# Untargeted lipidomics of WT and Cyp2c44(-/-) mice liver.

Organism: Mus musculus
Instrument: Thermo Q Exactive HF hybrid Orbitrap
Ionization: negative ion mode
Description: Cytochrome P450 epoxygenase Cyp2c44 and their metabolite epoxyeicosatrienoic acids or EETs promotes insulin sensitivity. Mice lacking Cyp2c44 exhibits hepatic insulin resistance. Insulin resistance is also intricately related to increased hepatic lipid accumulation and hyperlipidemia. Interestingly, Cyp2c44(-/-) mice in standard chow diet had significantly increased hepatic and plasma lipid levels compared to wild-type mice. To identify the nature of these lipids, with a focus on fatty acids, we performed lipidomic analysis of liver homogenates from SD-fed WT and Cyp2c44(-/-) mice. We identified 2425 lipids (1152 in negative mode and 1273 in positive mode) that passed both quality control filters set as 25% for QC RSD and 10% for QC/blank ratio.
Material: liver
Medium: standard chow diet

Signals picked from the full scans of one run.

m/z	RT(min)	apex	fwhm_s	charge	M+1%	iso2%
643.4755	6.10	6.7e5	5	-	-	-
479.3751	6.10	6.1e5	7	-	-	-
739.3682	6.10	5.0e5	6	-	-	-
653.4635	6.10	4.2e5	10	-	-	-
738.4217	6.10	3.8e5	5	-	-	-
503.2504	6.10	2.7e5	9	-	-	-
472.1564	6.10	2.6e5	8	-	-	-
533.2611	6.10	2.1e5	9	-	-	-
636.3510	6.11	1.2e6	5	-	-	-
299.2599	6.11	1.1e6	9	1	22	-
730.4306	6.11	7.7e5	4	1	35	-
858.4771	6.11	7.3e5	19	1	50	-
754.3917	6.11	7.0e5	5	-	-	-
328.2184	6.11	6.3e5	4	-	-	-
597.4378	6.11	6.1e5	10	-	-	-
950.4886	6.11	5.6e5	10	1	39	-
842.4827	6.11	5.3e5	11	1	56	-
623.4535	6.11	4.7e5	10	-	-	-
918.4992	6.11	4.3e5	8	-	-	-
641.4630	6.11	4.3e5	9	-	-	-
385.2605	6.11	4.0e5	5	-	-	-
592.3256	6.11	3.8e5	4	-	-	-
343.1406	6.11	3.6e5	10	-	-	-
593.4426	6.11	3.6e5	10	-	-	-
726.3938	6.11	3.6e5	5	-	-	-
479.2792	6.11	3.5e5	4	-	-	-
488.0747	6.11	3.2e5	4	-	-	-
391.1616	6.11	3.2e5	7	-	-	-
697.4895	6.11	3.2e5	8	-	-	-
563.4314	6.11	3.2e5	9	-	-	-
628.3614	6.11	3.1e5	7	-	-	-
315.1097	6.11	3.1e5	11	-	-	-
479.3008	6.11	3.1e5	7	-	-	-
840.4671	6.11	3.0e5	8	-	-	-
612.4574	6.11	2.9e5	10	-	-	-
538.4199	6.11	2.8e5	8	-	-	-
443.1545	6.11	2.7e5	5	-	-	-
699.5047	6.11	2.6e5	9	-	-	-
644.4112	6.11	2.5e5	4	-	-	-
289.0936	6.11	2.4e5	10	-	-	-
257.0673	6.11	2.4e5	11	-	-	-
341.1247	6.11	2.3e5	8	-	-	-
693.4956	6.11	2.3e5	11	-	-	-
834.4771	6.11	2.3e5	9	-	-	-
537.3811	6.11	2.3e5	5	-	-	-
613.4679	6.11	2.3e5	8	-	-	-
513.3807	6.11	2.3e5	9	-	-	-
751.5368	6.11	2.2e5	7	-	-	-
359.1356	6.11	2.2e5	11	-	-	-
399.1663	6.11	2.2e5	12	-	-	-
385.1508	6.11	2.2e5	9	-	-	-
484.3733	6.11	2.1e5	10	-	-	-
669.4580	6.11	2.1e5	7	-	-	-
665.4635	6.11	1.9e5	19	-	-	-
498.4251	6.11	1.9e5	11	-	-	-
621.4383	6.11	1.9e5	5	-	-	-
377.2734	6.11	1.8e5	4	-	-	-
723.5062	6.11	1.8e5	10	-	-	-
671.4726	6.11	1.8e5	9	-	-	-
517.2656	6.11	1.5e5	7	-	-	-
826.4887	6.13	1.2e6	7	1	41	-
551.4325	6.13	1.1e6	10	1	40	-
539.4326	6.13	1.0e6	8	1	40	-
523.4012	6.13	9.8e5	9	1	39	-
509.3855	6.13	8.9e5	9	1	39	-
514.1667	6.13	8.1e5	4	-	-	-
265.1483	6.13	8.1e5	7	-	-	-
300.9632	6.13	7.7e5	4	-	-	-
677.4557	6.13	7.0e5	4	-	-	-
480.3096	6.13	6.4e5	4	-	-	-
637.4685	6.13	6.3e5	10	1	49	-
465.3581	6.13	5.3e5	7	-	-	-
549.4167	6.13	4.6e5	9	1	49	-
674.3669	6.13	4.6e5	3	-	-	-
607.4581	6.13	4.6e5	9	1	38	-
632.3571	6.13	4.1e5	10	-	-	-
695.5106	6.13	4.0e5	9	-	-	-
285.0984	6.13	4.0e5	9	-	-	-
579.4266	6.13	3.8e5	9	-	-	-
473.2831	6.13	3.7e5	10	-	-	-
389.1825	6.13	3.7e5	10	-	-	-
884.4927	6.13	3.7e5	7	-	-	-
724.4053	6.13	3.5e5	7	-	-	-
403.1610	6.13	3.3e5	9	-	-	-
329.1245	6.13	3.3e5	10	-	-	-
293.1796	6.13	3.2e5	7	-	-	-
489.3068	6.13	3.1e5	5	-	-	-
508.4091	6.13	3.0e5	9	-	-	-
461.2399	6.13	3.0e5	9	-	-	-
309.1740	6.13	2.9e5	9	-	-	-
844.4989	6.13	2.9e5	17	1	77	-
451.3436	6.13	2.8e5	11	-	-	-
435.2239	6.13	2.7e5	7	-	-	-
571.4582	6.13	2.5e5	9	-	-	-
475.2192	6.13	2.5e5	10	-	-	-
473.2399	6.13	2.5e5	9	-	-	-
415.1981	6.13	2.5e5	10	-	-	-
627.4476	6.13	2.3e5	10	-	-	-
429.2133	6.13	2.3e5	10	-	-	-
441.2128	6.13	2.2e5	4	-	-	-
